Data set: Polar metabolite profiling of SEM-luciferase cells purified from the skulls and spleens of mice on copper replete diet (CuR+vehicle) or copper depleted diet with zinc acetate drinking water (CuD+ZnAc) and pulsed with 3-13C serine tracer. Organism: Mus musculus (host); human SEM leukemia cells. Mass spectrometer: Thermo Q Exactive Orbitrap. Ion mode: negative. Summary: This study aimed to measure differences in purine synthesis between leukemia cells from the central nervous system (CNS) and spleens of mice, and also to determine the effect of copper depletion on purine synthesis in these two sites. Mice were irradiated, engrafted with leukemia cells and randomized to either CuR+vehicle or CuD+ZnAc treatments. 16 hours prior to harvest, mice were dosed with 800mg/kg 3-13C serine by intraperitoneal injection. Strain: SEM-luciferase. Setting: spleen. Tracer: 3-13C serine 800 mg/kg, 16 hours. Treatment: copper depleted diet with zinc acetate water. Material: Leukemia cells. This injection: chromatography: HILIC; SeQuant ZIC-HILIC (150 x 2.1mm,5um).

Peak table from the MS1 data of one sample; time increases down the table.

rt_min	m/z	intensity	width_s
5.15	138.992	1.3e6	20
5.15	293.177	1.1e6	17
5.15	326.188	9.0e5	13
5.17	156.002	1.1e6	35
5.17	122.025	6.4e5	13
5.19	228.008	7.3e5	16
5.21	159.030	1.9e6	16
5.21	154.004	1.4e6	24
5.21	277.010	1.2e6	12
5.23	141.020	3.2e6	16
5.23	88.107	9.0e5	39
5.27	338.959	9.8e5	40
5.27	377.055	9.1e5	12
5.29	319.004	7.4e5	10
5.31	791.018	2.1e6	55
5.31	88.108	7.4e5	27
5.34	258.004	1.2e6	8
5.34	735.177	1.0e6	49
5.34	154.997	9.5e5	13
5.34	138.968	9.0e5	15
5.34	261.990	8.4e5	18
5.36	395.996	1.6e6	49
5.36	241.975	8.7e5	9
5.36	273.006	7.3e5	29
5.38	136.041	1.4e6	8
5.38	197.982	1.1e6	10
5.38	228.951	1.0e6	27
5.40	815.924	1.2e6	23
5.40	242.176	1.0e6	7
5.40	98.993	5.5e5	10
5.42	395.942	1.6e6	30
5.42	394.917	1.5e6	38
5.42	208.986	1.2e6	21
5.42	198.986	7.1e5	13
5.42	90.327	4.3e5	9
5.44	234.034	2.0e6	21
5.44	277.991	1.7e6	23
5.44	382.965	7.0e5	10
5.44	129.039	6.4e5	13
5.46	71.014	1.5e6	24
